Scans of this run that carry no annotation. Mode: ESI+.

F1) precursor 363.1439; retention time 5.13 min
[363.1464 (100) 345.1716 (22) 345.1354 (30) 331.1242 (13) 327.1596 (16) 317.1760 (11) 317.1389 (33) 303.1288 (16) 299.1639 (16) 299.1277 (24) 289.1444 (10) 285.1125 (11) 281.1539 (11) 281.1212 (11) 271.1334 (19) 257.1535 (10) 257.1165 (18) 255.1383 (10) 253.1227 (12) 241.1221 (11) 239.1075 (12) 229.1207 (14) 225.1284 (11) 215.1066 (15) 213.1278 (11) 211.1122 (15) 201.0914 (11) 197.0960 (10) 187.1120 (10) 185.0962 (10) 183.1176 (13) 173.0965 (11) 171.1170 (12) 159.0801 (10) 157.1015 (13) 145.1015 (9)]

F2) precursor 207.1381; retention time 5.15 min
[207.1380 (36) 189.1275 (6) 151.0757 (4) 123.1169 (40) 85.0286 (100)]

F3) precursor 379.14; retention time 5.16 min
[379.1382 (100) 361.1670 (27) 361.1297 (28) 347.1610 (14) 347.1188 (18) 343.1544 (23) 343.1180 (13) 333.1707 (15) 333.1335 (25) 325.1436 (11) 319.1205 (15) 315.1587 (31) 315.1222 (24) 301.1436 (13) 301.1077 (16) 297.1478 (18) 287.1284 (19) 273.1109 (14) 271.1329 (13) 269.1502 (13) 269.1174 (19) 259.1322 (11) 255.1377 (16) 255.1018 (18) 243.1376 (12) 241.1224 (16) 227.1073 (17) 213.1280 (16) 213.0928 (13) 211.1122 (11) 199.1118 (17) 185.0960 (12) 173.0961 (12) 171.1167 (12) 157.1012 (16) 145.1014 (13)]

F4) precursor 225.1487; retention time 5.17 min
[225.1484 (26) 207.1382 (97) 207.1023 (4) 183.1378 (4) 179.1066 (4) 167.1068 (8) 151.0754 (11) 149.0961 (6) 139.1118 (5) 125.0962 (8) 123.1169 (63) 123.0808 (4) 121.1013 (7) 109.1013 (3) 109.0648 (3) 107.0856 (9) 99.0441 (4) 95.0855 (4) 85.0285 (100) 81.0701 (4)]

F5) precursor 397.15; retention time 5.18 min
[397.1498 (100) 379.1781 (31) 379.1349 (61) 365.1277 (38) 361.1681 (42) 361.1267 (58) 351.1447 (47) 347.1124 (29) 337.1300 (34) 333.1693 (36) 333.1334 (59) 319.1178 (54) 315.1585 (45) 315.1217 (43) 301.1075 (47) 291.1211 (34) 287.1277 (55) 273.1124 (46) 269.1171 (34) 259.1324 (35) 259.0965 (38) 257.1180 (30) 255.1021 (35) 245.1172 (41) 241.1230 (28) 231.1017 (43) 229.1231 (37) 227.1081 (34) 217.0862 (29) 215.1077 (35) 213.0910 (29) 201.0911 (28) 199.1123 (34) 187.1120 (33) 185.0963 (28) 173.0962 (32)]

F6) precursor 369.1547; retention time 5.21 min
[369.1537 (64) 351.1444 (81) 337.1346 (34) 333.1336 (59) 323.1502 (42) 319.1178 (31) 315.1225 (29) 305.1381 (100) 291.1230 (67) 287.1275 (64) 277.1438 (27) 273.1123 (55) 263.1264 (35) 259.1326 (47) 259.0974 (30) 245.1171 (65) 241.1220 (29) 231.1380 (27) 231.1021 (57) 227.1068 (43) 217.1227 (45) 217.0880 (29) 203.1069 (45) 199.1121 (33) 189.0907 (39) 187.1117 (35) 185.0963 (35) 175.0761 (31) 173.0962 (36) 171.1171 (28) 163.0756 (26) 161.0966 (30) 159.0808 (31) 157.1015 (28) 145.1017 (36) 119.0857 (30)]

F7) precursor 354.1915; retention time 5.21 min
[354.1920 (90) 322.1653 (5) 308.1853 (100) 294.1691 (9) 276.1592 (3) 248.1645 (9) 244.1332 (4) 226.1075 (6) 216.1384 (9) 205.1224 (4) 187.1119 (4) 180.1021 (7) 175.1120 (3) 173.0963 (4) 155.1069 (10) 154.0864 (4) 145.1013 (4) 126.0551 (3) 119.0857 (4) 108.0808 (6) 95.0856 (32) 94.0652 (13) 88.0395 (29)]

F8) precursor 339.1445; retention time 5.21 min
[339.1455 (100) 321.1712 (37) 321.1339 (83) 307.1240 (29) 303.1589 (33) 303.1228 (54) 293.1391 (58) 279.1242 (31) 275.1282 (76) 261.1125 (48) 257.1168 (38) 247.1335 (37) 243.1020 (31) 233.1167 (44) 229.1227 (43) 229.0867 (24) 219.1013 (32) 215.1070 (48) 205.1219 (26) 205.0853 (26) 201.1279 (24) 201.0912 (31) 191.1069 (23) 189.0917 (28) 187.1120 (42) 177.0916 (26) 175.1117 (25) 173.0965 (38) 171.1171 (29) 163.0755 (25) 161.0965 (30) 159.1170 (35) 159.0808 (28) 147.0807 (26) 145.1012 (33) 119.0857 (24)]

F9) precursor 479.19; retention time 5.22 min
[461.1898 (100) 461.1407 (53) 447.3477 (84) 447.1789 (59) 447.1281 (68) 415.1761 (79) 401.1624 (70) 397.1653 (92) 383.1494 (61) 369.1352 (60) 355.1573 (52) 355.1182 (61) 351.1598 (54) 341.1387 (31) 327.1224 (56) 323.1271 (52) 313.1056 (62) 309.1479 (50) 295.1318 (32) 281.1199 (37) 267.1381 (52) 253.1232 (52) 241.1224 (53) 239.1077 (33) 227.1075 (45) 215.1074 (32) 161.0962 (33) 157.1016 (53) 149.0966 (54) 145.1018 (55) 135.0805 (60) 125.0599 (33) 123.0807 (31) 109.0651 (86) 107.0858 (33) 81.0702 (32)]

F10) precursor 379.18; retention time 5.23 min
[379.1803 (100) 361.1664 (70) 361.1287 (75) 347.1166 (36) 343.1544 (56) 343.1179 (30) 333.1707 (29) 333.1310 (54) 315.1590 (65) 315.1230 (50) 301.1383 (39) 301.1131 (36) 297.1481 (39) 297.1117 (33) 287.1283 (45) 273.1475 (32) 273.1125 (38) 269.1531 (39) 269.1175 (34) 255.1376 (41) 255.1007 (38) 243.1385 (29) 241.1221 (45) 229.1221 (34) 227.1427 (29) 227.1071 (51) 215.1070 (30) 213.1275 (34) 203.1071 (30) 201.0909 (29) 199.1114 (33) 187.1120 (30) 173.0961 (28) 171.1172 (34) 159.1171 (28) 157.1013 (33)]

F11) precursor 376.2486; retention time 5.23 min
[376.2490 (100) 182.1178 (14) 164.1073 (32) 136.1123 (4)]

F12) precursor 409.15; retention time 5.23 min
[409.1480 (100) 391.1775 (22) 391.1326 (32) 377.1233 (14) 373.1690 (21) 373.1216 (17) 363.1438 (23) 355.1544 (12) 349.1305 (14) 345.1703 (17) 345.1333 (26) 331.1546 (11) 331.1172 (21) 327.1591 (20) 327.1224 (17) 317.1388 (13) 313.1387 (11) 313.1124 (11) 303.1229 (16) 299.1629 (12) 299.1275 (20) 285.1120 (23) 271.1327 (15) 271.0991 (12) 267.1380 (12) 257.1173 (16) 253.1232 (14) 243.1016 (14) 241.1216 (11) 229.1217 (13) 229.0856 (11) 225.0926 (12) 215.1072 (13) 201.0921 (11) 199.1123 (13) 173.0962 (12)]

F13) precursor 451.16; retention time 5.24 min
[451.1567 (100) 447.3464 (13) 433.1934 (10) 433.1412 (19) 419.1319 (14) 415.1307 (14) 405.1545 (10) 387.1811 (9) 387.1404 (16) 373.1290 (15) 369.1744 (11) 369.1308 (12) 359.1489 (10) 355.1169 (11) 351.1586 (9) 345.1346 (9) 341.1382 (12) 327.1217 (12) 313.1426 (11) 285.1110 (10) 281.1525 (10) 267.1355 (11) 267.1002 (9) 255.1374 (9) 253.1223 (10) 229.1225 (12) 213.0907 (9) 199.1116 (9) 197.0962 (9) 189.0905 (9) 177.0906 (9) 175.0751 (9) 159.0804 (9) 109.0647 (9) 107.0854 (8) 83.0490 (9)]

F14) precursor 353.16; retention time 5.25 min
[353.1633 (95) 335.1499 (100) 335.1126 (44) 317.1389 (75) 307.1537 (59) 307.1178 (39) 293.1393 (37) 289.1438 (99) 289.1083 (40) 275.1283 (41) 271.1330 (64) 261.1483 (46) 261.1117 (38) 257.1176 (40) 247.1327 (55) 247.0963 (36) 243.1383 (48) 243.1018 (45) 233.1164 (37) 231.1014 (36) 229.1228 (68) 229.0866 (37) 215.1063 (53) 203.1067 (34) 201.1274 (41) 201.0907 (38) 189.0912 (36) 187.1123 (43) 173.0963 (39) 171.1175 (35) 161.0960 (33) 159.1172 (43) 159.0809 (39) 157.1015 (53) 145.1010 (38) 109.0649 (34)]

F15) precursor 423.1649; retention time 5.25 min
[423.1658 (100) 405.1969 (18) 405.1547 (48) 391.1442 (26) 387.1421 (40) 377.1647 (24) 377.1234 (14) 369.1712 (15) 363.1433 (16) 359.1509 (35) 345.1350 (27) 341.1757 (14) 341.1391 (26) 331.1571 (17) 327.1238 (23) 313.1438 (32) 313.1081 (16) 299.1278 (30) 295.1327 (16) 285.1487 (18) 285.1175 (19) 281.1175 (19) 267.1363 (15) 267.1019 (17) 255.1384 (14) 253.1224 (18) 241.1227 (14) 213.0926 (17) 211.1122 (21) 201.0914 (14) 187.1124 (16) 185.0961 (15) 177.0912 (14) 159.0804 (14) 157.1017 (15) 109.0653 (16)]

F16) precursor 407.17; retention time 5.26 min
[407.1731 (100) 389.1619 (43) 375.1538 (20) 371.1498 (25) 361.1673 (22) 361.1247 (16) 357.1362 (12) 343.1557 (32) 329.1401 (16) 325.1439 (25) 315.1606 (17) 315.1239 (17) 311.1277 (15) 301.1441 (18) 301.1076 (14) 297.1485 (18) 287.1286 (14) 283.1328 (22) 279.1375 (14) 271.1335 (13) 269.1524 (16) 269.1197 (17) 255.1386 (21) 255.1017 (14) 241.1228 (18) 241.0868 (12) 237.1279 (12) 227.1089 (14) 215.1074 (12) 213.1277 (14) 203.1067 (13) 199.1118 (13) 195.1169 (13) 183.1169 (13) 161.0961 (14) 157.1016 (16)]

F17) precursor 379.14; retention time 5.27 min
[379.1384 (100) 361.1671 (34) 361.1284 (31) 347.1617 (13) 347.1165 (13) 343.1550 (29) 333.1709 (18) 333.1338 (21) 319.1201 (13) 315.1591 (30) 315.1231 (26) 301.1444 (19) 301.1074 (12) 297.1482 (21) 287.1646 (15) 287.1285 (21) 283.1332 (14) 273.1468 (13) 273.1136 (14) 269.1518 (17) 269.1177 (21) 259.1325 (14) 255.1382 (16) 255.1018 (16) 245.1175 (12) 243.1384 (13) 241.1228 (20) 229.1224 (13) 227.1070 (19) 215.1076 (14) 213.1272 (12) 211.1127 (12) 187.1119 (12) 185.0967 (12) 173.0966 (13) 171.1175 (13)]

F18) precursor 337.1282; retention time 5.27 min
[337.1276 (100) 319.1552 (63) 319.1186 (37) 301.1434 (36) 291.1597 (34) 291.1233 (33) 283.1324 (19) 277.1074 (20) 273.1488 (48) 273.1130 (36) 259.1320 (25) 259.0959 (21) 255.1385 (34) 245.1541 (23) 245.1162 (31) 231.1376 (30) 231.1016 (35) 227.1426 (23) 227.1071 (22) 217.1223 (33) 217.0844 (19) 213.1272 (32) 213.0920 (21) 203.1064 (30) 199.1125 (21) 191.1067 (19) 189.0911 (23) 187.1120 (28) 185.1326 (21) 185.0961 (23) 175.1123 (22) 173.0963 (28) 171.1173 (24) 157.1015 (28) 145.1014 (25) 133.1012 (20)]

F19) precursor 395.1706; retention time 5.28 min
[379.1761 (54) 379.1337 (82) 365.1259 (48) 361.1642 (55) 361.1282 (57) 351.1451 (78) 337.1270 (55) 333.1332 (100) 319.1170 (84) 315.1582 (61) 315.1217 (55) 305.1383 (56) 301.1065 (65) 291.1222 (63) 287.1270 (61) 273.1118 (67) 259.1317 (46) 259.0966 (61) 255.1019 (48) 245.1176 (73) 241.1228 (55) 241.0867 (45) 231.1018 (56) 229.1217 (50) 227.1080 (57) 217.1230 (44) 217.0877 (46) 215.1073 (48) 213.0915 (46) 203.1070 (52) 189.0915 (44) 187.1123 (54) 185.0965 (43) 173.0966 (51) 171.1168 (44) 159.1171 (43)]

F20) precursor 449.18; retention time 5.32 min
[447.3456 (32) 431.1747 (100) 417.1669 (48) 417.1195 (39) 413.1594 (49) 403.1800 (32) 403.1381 (33) 385.1694 (53) 385.1276 (38) 371.1510 (36) 367.1536 (58) 357.1718 (32) 353.1398 (43) 339.1600 (33) 321.1484 (31) 307.1322 (40) 297.1119 (35) 283.1329 (46) 269.1170 (36) 251.1435 (35) 243.1005 (32) 239.1072 (31) 227.1067 (33) 223.1124 (34) 215.1072 (31) 201.0918 (35) 197.0966 (31) 195.1171 (31) 187.1113 (35) 177.0918 (32) 159.0808 (30) 143.0858 (30) 121.0649 (36) 109.0652 (32) 107.0856 (35) 93.0700 (33)]

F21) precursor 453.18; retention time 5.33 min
[453.1862 (100) 447.3450 (32) 435.1709 (45) 421.1551 (19) 417.1505 (28) 403.1404 (19) 399.1437 (21) 389.1646 (40) 375.1445 (29) 371.1505 (37) 357.1342 (31) 343.1549 (37) 343.1190 (23) 329.1387 (36) 325.1442 (27) 315.1220 (20) 311.1275 (27) 297.1120 (31) 287.1292 (21) 283.1341 (20) 269.1172 (27) 257.1171 (21) 255.1378 (21) 241.1231 (21) 231.1012 (21) 218.9571 (39) 215.1077 (25) 187.1121 (24) 159.0809 (20) 157.1018 (19) 153.0547 (20) 140.0389 (20) 109.0650 (20) 105.0702 (20) 83.0495 (20) 81.0339 (24)]

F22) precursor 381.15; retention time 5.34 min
[381.1551 (100) 363.1835 (23) 363.1445 (59) 349.1323 (25) 345.1711 (28) 345.1340 (47) 335.1492 (41) 321.1353 (27) 317.1747 (23) 317.1387 (69) 303.1228 (44) 299.1640 (23) 299.1279 (44) 289.1437 (32) 285.1121 (34) 275.1278 (26) 271.1331 (44) 259.1336 (21) 257.1172 (42) 253.1235 (21) 243.1381 (33) 243.1016 (30) 231.1385 (20) 229.1222 (39) 227.1081 (21) 225.1279 (23) 215.1069 (34) 213.1277 (27) 211.1122 (27) 201.0907 (30) 187.1121 (29) 173.0962 (25) 171.1171 (23) 161.0965 (21) 157.1015 (28) 145.1014 (21)]

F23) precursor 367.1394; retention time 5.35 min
[367.1380 (100) 349.1662 (41) 349.1287 (53) 331.1546 (39) 331.1177 (26) 321.1337 (38) 303.1587 (36) 303.1228 (47) 289.1442 (22) 289.1076 (31) 285.1485 (34) 285.1122 (25) 275.1283 (30) 271.1334 (21) 271.0966 (20) 261.1112 (23) 259.1335 (21) 257.1535 (22) 257.1179 (24) 243.1382 (27) 243.1011 (34) 229.1227 (32) 219.1017 (20) 217.1223 (25) 215.1073 (30) 203.1071 (22) 201.1275 (20) 201.0912 (28) 199.1117 (23) 187.1119 (23) 173.0959 (26) 171.1173 (20) 161.0964 (20) 159.0803 (20) 157.1013 (23) 145.1011 (21)]

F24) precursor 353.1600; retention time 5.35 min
[353.1622 (86) 335.1497 (100) 335.1121 (31) 317.1389 (73) 307.1541 (53) 307.1168 (32) 293.1400 (30) 289.1437 (92) 275.1281 (47) 275.0922 (30) 271.1333 (59) 261.1488 (33) 261.1111 (27) 257.1166 (36) 247.1340 (42) 247.0960 (38) 243.1382 (49) 243.1022 (38) 233.1170 (34) 229.1226 (48) 219.1014 (30) 215.1074 (40) 203.1072 (32) 201.1280 (43) 201.0910 (42) 191.1068 (31) 189.0918 (34) 187.1120 (35) 173.0967 (38) 171.1171 (39) 161.0962 (27) 159.1170 (32) 159.0806 (33) 157.1012 (39) 145.1011 (29) 119.0859 (27)]

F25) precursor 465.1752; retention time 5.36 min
[447.3455 (79) 447.2028 (55) 447.1657 (100) 433.1574 (87) 429.1487 (83) 419.1715 (50) 415.1418 (47) 405.1606 (62) 401.1990 (46) 401.1577 (64) 387.1469 (71) 383.1884 (49) 383.1474 (61) 369.1333 (45) 355.1541 (45) 341.1389 (52) 337.1433 (53) 327.1237 (47) 323.1265 (52) 313.1440 (63) 309.1478 (45) 295.1324 (58) 281.1169 (62) 269.1175 (48) 267.1375 (60) 253.1228 (52) 239.1066 (46) 225.1278 (53) 223.1126 (53) 215.1069 (48) 201.0904 (47) 187.0760 (46) 135.0807 (50) 123.0807 (44) 109.0650 (53) 95.0492 (45)]

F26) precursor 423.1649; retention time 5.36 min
[423.1655 (100) 405.1540 (43) 391.1443 (20) 387.1416 (29) 377.1596 (23) 359.1497 (36) 345.1344 (23) 341.1764 (15) 341.1401 (25) 331.1573 (14) 327.1236 (20) 317.1394 (13) 313.1432 (24) 313.1064 (15) 299.1277 (24) 295.1327 (17) 285.1483 (14) 285.1120 (16) 281.1170 (16) 271.1330 (22) 271.0992 (13) 269.1528 (15) 267.1018 (14) 257.1197 (15) 255.1379 (13) 253.1240 (16) 243.1020 (13) 241.1229 (17) 239.1435 (13) 239.1083 (17) 229.1221 (13) 227.1075 (17) 225.1290 (16) 215.1082 (15) 211.1125 (17) 189.0916 (13)]

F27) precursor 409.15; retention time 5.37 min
[409.1484 (100) 391.1840 (21) 391.1331 (25) 377.1252 (17) 373.1667 (17) 373.1249 (15) 363.1458 (19) 349.1287 (12) 345.1714 (13) 345.1349 (25) 331.1555 (12) 331.1175 (19) 327.1540 (16) 327.1284 (16) 317.1398 (16) 313.1437 (13) 313.1064 (13) 303.1238 (13) 299.1280 (16) 285.1486 (11) 285.1122 (16) 281.1173 (11) 271.1331 (15) 271.0989 (11) 257.1532 (11) 257.1179 (15) 253.1223 (10) 243.1382 (13) 243.1023 (14) 229.1222 (10) 215.1071 (10) 213.1277 (11) 201.0918 (11) 183.1171 (11) 173.0960 (11) 107.0855 (10)]

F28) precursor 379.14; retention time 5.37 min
[379.1380 (100) 361.1665 (35) 361.1292 (23) 347.1197 (11) 343.1554 (24) 343.1178 (13) 333.1707 (18) 333.1335 (21) 325.1438 (11) 319.1184 (12) 315.1591 (32) 315.1231 (20) 301.1443 (17) 301.1082 (12) 297.1487 (20) 297.1124 (11) 287.1284 (14) 283.1328 (12) 273.1465 (14) 273.1127 (16) 269.1523 (16) 269.1178 (14) 259.1322 (14) 255.1378 (17) 255.1013 (13) 243.1393 (11) 241.1227 (17) 229.1233 (12) 227.1430 (11) 227.1072 (18) 215.1069 (13) 213.1279 (11) 213.0915 (14) 173.0967 (12) 171.1167 (14) 83.0495 (12)]

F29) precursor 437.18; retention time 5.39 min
[419.1774 (100) 419.1313 (54) 405.1684 (59) 405.1125 (60) 401.1629 (82) 391.1786 (40) 391.1337 (48) 387.1475 (43) 377.1628 (42) 373.1704 (76) 373.1267 (56) 359.1508 (51) 355.1546 (64) 341.1389 (53) 327.1593 (62) 327.1234 (40) 313.1426 (52) 309.1476 (41) 299.1277 (74) 295.1327 (65) 285.1481 (46) 285.1121 (57) 281.1163 (44) 271.1330 (58) 267.1392 (50) 257.1181 (52) 253.1227 (55) 243.1025 (44) 239.1069 (45) 227.1068 (53) 225.1273 (48) 215.1074 (39) 211.1121 (41) 157.1015 (40) 119.0858 (41) 109.0649 (45)]

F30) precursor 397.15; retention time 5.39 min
[397.1487 (100) 379.1839 (32) 379.1333 (38) 365.1211 (28) 361.1660 (37) 361.1283 (35) 351.1454 (43) 347.1143 (27) 343.1553 (26) 333.1698 (31) 333.1338 (50) 319.1184 (44) 315.1587 (37) 315.1226 (33) 305.1385 (27) 301.1074 (37) 291.1234 (35) 287.1277 (37) 287.0915 (25) 273.1483 (28) 273.1125 (56) 269.1177 (27) 259.1342 (26) 259.0956 (29) 255.1390 (29) 245.1176 (32) 243.1387 (26) 241.1223 (29) 231.1023 (41) 227.1073 (28) 217.0869 (28) 215.1072 (39) 203.1073 (28) 189.0914 (30) 187.1121 (27) 177.0912 (27)]

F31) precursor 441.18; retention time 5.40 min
[441.1784 (100) 423.1689 (63) 406.1569 (33) 405.1542 (43) 391.1413 (63) 377.1645 (57) 363.1452 (45) 359.1499 (52) 345.1348 (62) 331.1553 (37) 331.1187 (34) 327.1227 (37) 317.1397 (35) 313.1070 (35) 303.1233 (37) 299.1276 (49) 289.1076 (32) 285.1127 (42) 281.1170 (31) 271.1330 (37) 271.0968 (33) 257.1169 (32) 243.1384 (31) 243.1015 (37) 241.1230 (38) 239.1068 (37) 229.1234 (31) 227.1070 (32) 225.0920 (32) 213.0919 (35) 211.1121 (32) 201.0912 (30) 159.0809 (30) 123.0802 (39) 121.0651 (30) 109.0649 (37)]

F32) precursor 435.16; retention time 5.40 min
[417.1987 (42) 417.1520 (100) 403.1430 (52) 399.1833 (42) 399.1368 (57) 389.1614 (76) 375.1461 (38) 371.1501 (48) 357.1354 (65) 353.1396 (45) 343.1573 (45) 343.1201 (31) 329.1384 (43) 325.1454 (35) 311.1638 (33) 311.1280 (54) 297.1485 (37) 297.1124 (41) 283.1339 (40) 269.1181 (35) 265.1221 (34) 255.1387 (33) 255.1021 (40) 253.1233 (32) 251.1068 (35) 241.1229 (34) 239.1444 (40) 237.1286 (32) 227.1071 (36) 177.0917 (31) 175.0756 (31) 173.0962 (38) 161.0966 (36) 159.0808 (34) 119.0859 (33) 107.0856 (34)]

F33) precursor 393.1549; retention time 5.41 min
[393.1548 (100) 375.1844 (14) 375.1445 (33) 361.1347 (14) 357.1730 (11) 357.1322 (18) 347.1499 (20) 333.1364 (13) 331.1520 (9) 329.1748 (15) 329.1389 (31) 315.1231 (17) 311.1275 (15) 301.1439 (21) 301.1079 (9) 297.1115 (9) 287.1281 (15) 285.1489 (10) 283.1332 (17) 269.1535 (9) 269.1176 (14) 257.1538 (9) 255.1385 (14) 243.1380 (8) 241.1228 (16) 241.0858 (8) 229.1231 (10) 227.1066 (12) 225.1283 (9) 223.1127 (9) 213.1279 (9) 213.0917 (9) 199.1125 (12) 173.0965 (8) 171.1169 (10) 157.1015 (9)]

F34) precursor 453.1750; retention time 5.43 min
[447.3474 (73) 435.1643 (100) 421.1575 (47) 421.1114 (35) 417.1550 (41) 403.1443 (42) 389.1623 (62) 375.1454 (82) 371.1876 (32) 371.1493 (71) 357.1327 (44) 343.1553 (42) 329.1390 (56) 315.1223 (52) 311.1278 (50) 301.1073 (36) 297.1481 (38) 297.1116 (38) 287.1289 (36) 283.1328 (45) 283.0972 (34) 273.1126 (32) 269.1176 (45) 265.1217 (32) 257.1176 (39) 241.1230 (53) 229.1221 (34) 227.1077 (37) 217.0869 (34) 201.0910 (35) 185.0965 (43) 173.0966 (32) 165.0916 (38) 123.0808 (35) 119.0858 (33) 109.0650 (40)]

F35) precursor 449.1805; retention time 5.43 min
[447.3460 (53) 431.1737 (100) 417.1636 (64) 413.1567 (77) 403.1386 (38) 395.1503 (53) 389.1667 (39) 385.1673 (68) 371.1511 (51) 367.1565 (66) 357.1722 (49) 353.1386 (56) 339.1591 (42) 325.1435 (51) 311.1280 (50) 307.1327 (45) 293.1537 (42) 293.1164 (39) 283.1341 (37) 279.1381 (46) 269.1180 (48) 267.1393 (41) 265.1224 (40) 255.1378 (38) 239.1064 (40) 237.1276 (40) 225.1285 (39) 201.0909 (43) 183.1173 (38) 173.0966 (59) 161.0965 (38) 159.0806 (47) 135.0808 (39) 119.0858 (51) 109.0649 (53) 107.0857 (48)]

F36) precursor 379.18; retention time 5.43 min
[379.1777 (100) 361.1665 (71) 361.1284 (68) 347.1139 (34) 343.1550 (66) 333.1705 (38) 333.1333 (54) 319.1190 (29) 315.1593 (65) 315.1227 (54) 301.1433 (44) 301.1071 (34) 297.1480 (40) 287.1286 (38) 283.1329 (29) 273.1480 (30) 273.1122 (44) 269.1524 (31) 269.1175 (34) 257.1171 (29) 255.1382 (39) 255.1019 (38) 241.1227 (41) 229.1222 (35) 227.1074 (38) 215.1073 (32) 213.1278 (28) 213.0916 (32) 211.1123 (32) 199.1124 (34) 185.0962 (30) 183.1168 (29) 173.0967 (33) 171.1173 (37) 159.1171 (29) 157.1015 (36)]

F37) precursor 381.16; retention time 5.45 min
[363.1836 (35) 363.1451 (95) 349.1288 (53) 345.1707 (40) 345.1345 (62) 335.1501 (73) 331.1190 (35) 321.1342 (39) 317.1750 (43) 317.1387 (100) 303.1230 (63) 299.1278 (48) 289.1438 (44) 289.1081 (32) 285.1127 (51) 275.1285 (43) 273.1481 (30) 271.1334 (63) 257.1176 (77) 243.1384 (46) 243.1020 (44) 229.1224 (58) 225.0928 (28) 215.1077 (49) 211.1122 (39) 203.1069 (38) 201.0913 (43) 199.1119 (28) 197.0968 (29) 189.0913 (29) 187.1123 (44) 185.1327 (32) 183.1172 (31) 173.0959 (38) 171.1167 (42) 157.1017 (33)]

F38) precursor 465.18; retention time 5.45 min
[465.1829 (100) 447.3477 (15) 447.1673 (29) 433.1537 (19) 429.1535 (16) 419.1712 (15) 401.1578 (18) 387.1449 (12) 383.1470 (17) 369.1341 (13) 359.1490 (10) 355.1543 (10) 341.1399 (15) 327.1235 (13) 323.1276 (15) 313.1435 (10) 309.1487 (10) 309.1120 (11) 295.1326 (15) 281.1180 (12) 267.1380 (11) 255.1374 (11) 255.1027 (12) 253.1234 (12) 251.1435 (11) 239.1074 (11) 227.1069 (12) 201.0917 (10) 175.0759 (11) 173.0967 (12) 157.1018 (14) 135.0806 (10) 109.0651 (14) 107.0857 (10) 95.0493 (11) 83.0494 (12)]

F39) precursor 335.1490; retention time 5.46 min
[335.1504 (100) 317.1758 (21) 317.1394 (51) 299.1645 (15) 299.1281 (25) 289.1437 (39) 289.1081 (15) 275.1288 (17) 271.1690 (15) 271.1330 (46) 257.1169 (24) 253.1235 (15) 247.1328 (13) 243.1380 (31) 243.1003 (14) 229.1225 (29) 227.1427 (12) 225.1286 (18) 215.1064 (21) 211.1122 (20) 201.1278 (19) 201.0912 (17) 199.1126 (13) 197.1333 (13) 187.1124 (14) 185.1324 (16) 185.0963 (13) 183.1172 (18) 173.0966 (18) 171.1171 (20) 161.0966 (16) 159.1174 (20) 159.0818 (13) 157.1015 (20) 145.1013 (18) 133.1012 (13)]

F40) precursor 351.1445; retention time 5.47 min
[351.1444 (100) 333.1704 (30) 333.1336 (48) 319.1211 (23) 315.1593 (25) 315.1228 (33) 305.1379 (50) 291.1238 (28) 287.1642 (26) 287.1283 (49) 273.1124 (32) 269.1506 (18) 269.1187 (23) 259.1326 (34) 255.1023 (17) 245.1172 (37) 241.1228 (26) 231.1382 (23) 231.1022 (22) 229.1218 (16) 227.1433 (19) 227.1070 (30) 217.1226 (22) 213.1278 (21) 213.0912 (19) 203.1068 (24) 199.1122 (24) 189.0903 (18) 187.1120 (20) 185.0966 (21) 183.1172 (16) 173.0963 (20) 171.1171 (22) 161.0961 (18) 159.1170 (18) 157.1015 (23)]

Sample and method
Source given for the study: environmental samples
Acquired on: Q Exactive
Run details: extract: PPL solid-phase extraction, methanol elution; method: C18 reverse phase, positive ESI, Q Exactive; material: seawater dissolved organic matter
Dataset: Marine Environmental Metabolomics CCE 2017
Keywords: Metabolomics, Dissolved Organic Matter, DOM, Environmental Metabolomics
